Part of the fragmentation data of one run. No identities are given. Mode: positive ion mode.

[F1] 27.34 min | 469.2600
#mz | Abund
433.264 | 999
399.128 | 415
413.240 | 53
451.366 | 42

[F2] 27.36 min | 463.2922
#mz | Abund
427.305 | 999
363.181 | 717
463.292 | 530
445.312 | 175
407.219 | 91
433.244 | 82

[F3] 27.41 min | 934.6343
#mz | Abund
749.383 | 999
693.310 | 293
805.427 | 252
731.420 | 235
899.615 | 124
787.499 | 118
843.579 | 82
861.346 | 65
527.302 | 65
637.285 | 47
675.471 | 43

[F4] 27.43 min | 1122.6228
#mz | Abund
857.497 | 999
1105.669 | 208
573.394 | 199
989.569 | 134
289.136 | 110
741.488 | 69
909.489 | 63
1007.577 | 61
759.471 | 53

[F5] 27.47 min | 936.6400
#mz | Abund
751.431 | 999
676.554 | 640
750.500 | 571
733.423 | 331
807.458 | 286
695.357 | 263
901.654 | 229
694.433 | 207
789.496 | 155
732.433 | 144
845.583 | 140
749.631 | 139
806.587 | 121
282.932 | 94

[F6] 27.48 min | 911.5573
#mz | Abund
651.561 | 999
282.947 | 445
629.563 | 238
669.557 | 52

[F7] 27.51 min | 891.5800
#mz | Abund
631.609 | 999
873.604 | 445
630.578 | 272
629.573 | 202
874.686 | 142
862.579 | 109
831.595 | 102
539.314 | 78
706.657 | 69
819.573 | 63
611.344 | 59
607.382 | 57
505.199 | 56
507.348 | 54

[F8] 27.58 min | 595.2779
#mz | Abund
578.236 | 999
239.167 | 356
321.967 | 260
577.605 | 125

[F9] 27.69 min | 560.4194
#mz | Abund
542.386 | 999
504.407 | 698
543.357 | 528
524.328 | 132
500.449 | 115
525.329 | 101
417.227 | 98
522.406 | 90
552.195 | 78
514.437 | 73
301.128 | 63
279.214 | 62
251.155 | 62
544.042 | 52

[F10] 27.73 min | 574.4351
#mz | Abund
556.381 | 999
518.306 | 752
319.087 | 638
574.440 | 516
557.371 | 446
375.188 | 306
427.281 | 295
455.285 | 271
500.390 | 212
538.455 | 168
539.484 | 153
441.351 | 129
517.293 | 128
413.224 | 127

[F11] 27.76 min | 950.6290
#mz | Abund
765.380 | 999
709.358 | 873
653.262 | 293
747.439 | 200
821.426 | 182
803.510 | 92
691.404 | 77
597.303 | 66
859.586 | 49
543.381 | 45

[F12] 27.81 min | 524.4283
#mz | Abund
270.235 | 999
524.426 | 294
506.395 | 176
507.384 | 67
271.228 | 44

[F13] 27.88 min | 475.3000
#mz | Abund
307.108 | 999
363.170 | 830
251.046 | 499
362.194 | 442
419.227 | 240
306.133 | 183
419.270 | 120
305.127 | 69
361.190 | 68
418.263 | 64

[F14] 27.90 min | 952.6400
#mz | Abund
767.453 | 999
711.386 | 821
766.540 | 634
710.399 | 536
655.302 | 233
692.474 | 230
749.455 | 228
823.493 | 208
654.324 | 194
765.726 | 166
709.518 | 165
934.830 | 116
748.484 | 112
805.467 | 104

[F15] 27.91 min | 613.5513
#mz | Abund
269.212 | 999
327.290 | 819
557.326 | 411
595.444 | 379
203.144 | 364
309.283 | 256
287.194 | 232
596.569 | 211
271.204 | 156
381.304 | 142
171.037 | 111
343.288 | 110
253.225 | 108
201.100 | 99

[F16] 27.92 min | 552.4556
#mz | Abund
552.460 | 999
298.309 | 150
534.449 | 117
342.226 | 65
195.137 | 41
133.085 | 30
281.173 | 19
270.278 | 19
324.216 | 18
270.242 | 12
316.319 | 10
225.111 | 7
298.273 | 7
177.111 | 6

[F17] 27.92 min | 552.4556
#mz | Abund
535.460 | 999
534.507 | 432
298.278 | 287
342.216 | 53
270.262 | 46
536.185 | 44

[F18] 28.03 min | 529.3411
#mz | Abund
473.296 | 999
417.230 | 146
511.393 | 110
455.271 | 69

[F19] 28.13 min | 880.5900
#mz | Abund
862.580 | 999
793.535 | 323
621.558 | 316
863.560 | 253
605.651 | 232
184.077 | 154
291.217 | 149
695.726 | 105
681.632 | 104
820.665 | 99
286.976 | 98
579.724 | 97
845.566 | 90
844.833 | 89

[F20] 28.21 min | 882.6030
#mz | Abund
864.515 | 999
622.554 | 472
795.533 | 330
627.540 | 291
184.093 | 181
544.341 | 154
865.211 | 140
621.613 | 126
846.505 | 119
283.059 | 116
683.711 | 110
600.429 | 88
623.507 | 83
697.616 | 70

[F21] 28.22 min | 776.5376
#mz | Abund
591.548 | 999
577.540 | 246
758.579 | 217
184.009 | 50
592.185 | 50

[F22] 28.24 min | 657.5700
#mz | Abund
372.271 | 999
657.567 | 732
342.274 | 629
371.289 | 585
341.274 | 530
203.101 | 359
639.526 | 238
204.124 | 225
373.279 | 221
201.104 | 199
267.191 | 189
268.217 | 189
215.129 | 186
298.216 | 177

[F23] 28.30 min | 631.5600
#mz | Abund
342.287 | 999
341.298 | 708
343.280 | 347
346.263 | 125
345.274 | 84
293.230 | 78
271.217 | 74
272.213 | 72
265.223 | 62
613.510 | 57
575.459 | 47
557.554 | 42
349.285 | 40

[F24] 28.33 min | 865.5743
#mz | Abund
680.604 | 999
847.619 | 920
654.586 | 637
605.551 | 191
848.714 | 150
652.684 | 128
679.625 | 112
806.604 | 83
829.602 | 79
653.612 | 64
592.632 | 61
511.378 | 60
473.532 | 57
184.084 | 52

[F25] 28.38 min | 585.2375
#mz | Abund
568.237 | 999
211.154 | 264
339.980 | 178
567.483 | 158

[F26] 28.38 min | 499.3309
#mz | Abund
443.269 | 999
387.207 | 178

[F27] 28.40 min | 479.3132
#mz | Abund
423.264 | 999
461.401 | 124
424.200 | 47

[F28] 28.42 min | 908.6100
#mz | Abund
648.543 | 999
890.605 | 586
879.876 | 297
650.643 | 231
626.647 | 152
891.691 | 151
283.051 | 149
647.643 | 131
848.577 | 122
628.529 | 109
873.675 | 84
630.681 | 75
723.703 | 75
852.769 | 61

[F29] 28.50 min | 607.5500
#mz | Abund
266.226 | 999
265.237 | 960
589.476 | 826
267.221 | 544
268.238 | 391
322.269 | 279
532.555 | 246
551.438 | 200
248.210 | 199
247.214 | 196
321.259 | 185
533.547 | 145
184.038 | 139
135.052 | 116

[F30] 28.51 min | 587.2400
#mz | Abund
570.157 | 999
211.152 | 170
342.006 | 107
213.176 | 47
212.157 | 46

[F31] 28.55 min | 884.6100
#mz | Abund
866.619 | 999
282.984 | 313
624.548 | 259
848.748 | 187
625.633 | 173
867.753 | 162
856.677 | 135
849.604 | 106
184.050 | 104
769.490 | 100
627.605 | 90
499.357 | 86
671.579 | 83
603.653 | 83

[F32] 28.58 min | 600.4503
#mz | Abund
313.211 | 999
314.214 | 870
544.359 | 683
582.354 | 356
583.394 | 285
543.387 | 91
269.244 | 85
499.312 | 62
270.271 | 61
203.141 | 48
564.364 | 44
316.221 | 43
311.257 | 41

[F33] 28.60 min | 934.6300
#mz | Abund
749.451 | 999
674.612 | 289
731.502 | 262
693.362 | 233
916.664 | 185
805.624 | 178
899.614 | 135
787.555 | 119
527.392 | 97
917.765 | 97
843.614 | 95
637.359 | 90
878.672 | 73
673.639 | 70

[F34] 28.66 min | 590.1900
#mz | Abund
573.400 | 999
572.473 | 404
571.454 | 160
449.468 | 107
534.382 | 92
265.290 | 78
530.377 | 61
555.368 | 47
314.354 | 46
554.518 | 46
298.338 | 40

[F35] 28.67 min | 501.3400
#mz | Abund
445.276 | 999
191.142 | 799
389.213 | 468
444.272 | 308
388.209 | 291
401.178 | 141
427.239 | 121
371.177 | 87
333.150 | 85
463.293 | 84
465.292 | 80
199.051 | 76
255.113 | 67
471.378 | 67

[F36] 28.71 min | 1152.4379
#mz | Abund
1133.944 | 999
1096.790 | 508
1152.452 | 472
1134.995 | 359
1118.022 | 279
1116.358 | 279
1135.900 | 220
911.503 | 216
1117.379 | 216
887.581 | 167
1070.854 | 163
841.543 | 149
829.913 | 146
927.628 | 145

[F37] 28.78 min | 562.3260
#mz | Abund
516.338 | 999
328.148 | 759
506.295 | 678
252.126 | 590
544.403 | 514
311.143 | 346
255.066 | 267
206.115 | 262
545.365 | 161
503.411 | 160
208.097 | 127
224.132 | 125
488.247 | 123
329.152 | 105

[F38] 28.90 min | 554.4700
#mz | Abund
554.466 | 999
536.458 | 135
489.831 | 81
240.904 | 64
154.052 | 64
298.304 | 64
283.055 | 63

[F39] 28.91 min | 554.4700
#mz | Abund
554.467 | 999
536.479 | 412
498.407 | 207
535.496 | 142
299.288 | 92
298.276 | 85
300.310 | 46
332.283 | 34
537.456 | 28
413.283 | 23
270.252 | 18

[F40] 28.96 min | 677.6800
#mz | Abund
339.313 | 999
338.318 | 543
340.273 | 524
183.995 | 225
621.369 | 123
660.478 | 75
659.476 | 75
321.284 | 58
603.420 | 57
322.282 | 44

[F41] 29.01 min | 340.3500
#mz | Abund
322.351 | 999
304.330 | 547
323.341 | 373
305.345 | 175
255.258 | 41
283.276 | 40

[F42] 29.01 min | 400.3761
#mz | Abund
298.290 | 999
400.381 | 709
129.029 | 354
382.331 | 46

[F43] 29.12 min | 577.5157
#mz | Abund
577.524 | 999
265.212 | 394
239.181 | 216
321.261 | 116
559.451 | 93
247.193 | 87
503.459 | 85
521.368 | 81
237.173 | 64
560.431 | 46
135.137 | 41
149.076 | 37
341.290 | 34
137.062 | 31

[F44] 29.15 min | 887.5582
#mz | Abund
627.550 | 999
282.964 | 982
605.567 | 462
645.579 | 73
869.629 | 45
603.302 | 41

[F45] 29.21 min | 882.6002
#mz | Abund
622.546 | 999
864.423 | 930
795.424 | 503
865.401 | 371
544.466 | 272
683.654 | 218
697.663 | 187
283.035 | 179
600.619 | 178
184.000 | 154
654.479 | 121
858.334 | 111
284.063 | 109
601.720 | 107

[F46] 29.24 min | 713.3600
#mz | Abund
579.482 | 999
696.320 | 903
578.474 | 498
695.422 | 149
650.276 | 97
657.423 | 59

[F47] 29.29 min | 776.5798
#mz | Abund
591.537 | 999
758.584 | 844
184.002 | 733
577.544 | 167
592.138 | 41

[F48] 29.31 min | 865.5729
#mz | Abund
680.604 | 999
847.649 | 860
654.543 | 361
848.546 | 234
605.566 | 191
679.610 | 143
505.272 | 102
581.169 | 91
473.549 | 83
491.520 | 75
509.257 | 68
724.679 | 67
856.240 | 62
272.293 | 61

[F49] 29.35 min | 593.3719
#mz | Abund
575.469 | 999
537.348 | 984
585.108 | 524
547.430 | 419
576.306 | 334
519.396 | 242
574.787 | 198
536.709 | 194
298.299 | 185
362.339 | 178
459.192 | 177
557.393 | 165
267.248 | 119
265.221 | 108

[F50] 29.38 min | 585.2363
#mz | Abund
568.113 | 999
211.139 | 232
339.959 | 152
529.382 | 72
566.664 | 49

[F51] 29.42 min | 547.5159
#mz | Abund
210.133 | 999
530.499 | 819
227.163 | 346
529.488 | 41

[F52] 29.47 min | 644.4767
#mz | Abund
132.083 | 999
359.265 | 596
341.256 | 486
626.538 | 480
627.504 | 393
285.258 | 201
360.384 | 184
342.334 | 180
585.429 | 172
191.127 | 171
303.270 | 164
569.633 | 131
609.460 | 120
355.384 | 118

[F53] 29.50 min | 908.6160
#mz | Abund
648.588 | 999
890.682 | 378
282.992 | 250
647.543 | 218
891.766 | 165
650.621 | 124
591.530 | 120
626.485 | 104
873.831 | 89
852.647 | 84
879.729 | 80
570.392 | 72
255.287 | 58
628.533 | 46

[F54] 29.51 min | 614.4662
#mz | Abund
597.393 | 999
596.288 | 809
327.252 | 592
328.239 | 264
558.337 | 264
579.463 | 241
269.173 | 198
270.181 | 140
557.400 | 99
513.391 | 93
203.115 | 81
551.258 | 75
358.222 | 74
271.240 | 68

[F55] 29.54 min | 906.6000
#mz | Abund
888.660 | 999
646.583 | 659
889.723 | 378
850.628 | 187
591.596 | 141
645.538 | 135
309.365 | 124
870.554 | 120
819.467 | 116
283.101 | 105
664.526 | 103
877.711 | 100
311.220 | 98
650.555 | 98

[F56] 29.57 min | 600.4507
#mz | Abund
313.243 | 999
314.314 | 569
582.387 | 238
513.423 | 196
583.456 | 167
544.432 | 133
270.226 | 104
269.243 | 60
311.340 | 53
591.198 | 41
203.153 | 41

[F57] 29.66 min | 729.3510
#mz | Abund
339.988 | 999
711.680 | 143
650.293 | 124
678.461 | 102
293.244 | 85
694.359 | 70
712.548 | 68
636.258 | 63
552.176 | 59
594.321 | 58
538.176 | 50
279.205 | 47
307.250 | 45
524.133 | 44

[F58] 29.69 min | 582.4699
#mz | Abund
582.478 | 999
372.289 | 457
298.267 | 306
564.479 | 293
373.288 | 285
316.299 | 276
565.528 | 41
526.278 | 28
456.339 | 21
354.257 | 18

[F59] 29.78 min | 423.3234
#mz | Abund
367.259 | 999
408.290 | 631
405.337 | 345
395.264 | 87
406.317 | 51
311.161 | 49
339.322 | 46

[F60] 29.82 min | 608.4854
#mz | Abund
298.303 | 999
590.513 | 256
299.307 | 83
337.191 | 56
591.490 | 52
552.385 | 47

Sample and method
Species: Homo sapiens
MS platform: LTQ Orbitrap Velos
Preparation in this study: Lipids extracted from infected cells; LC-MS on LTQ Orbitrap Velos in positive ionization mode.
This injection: time: 36 h post-infection; strain: 2B4; method: lipidomics, positive ionization, LTQ Orbitrap Velos; dose: MOI 5; treatment: icSARS-CoV delta ORF6 mutant infection; material: cells
Dataset: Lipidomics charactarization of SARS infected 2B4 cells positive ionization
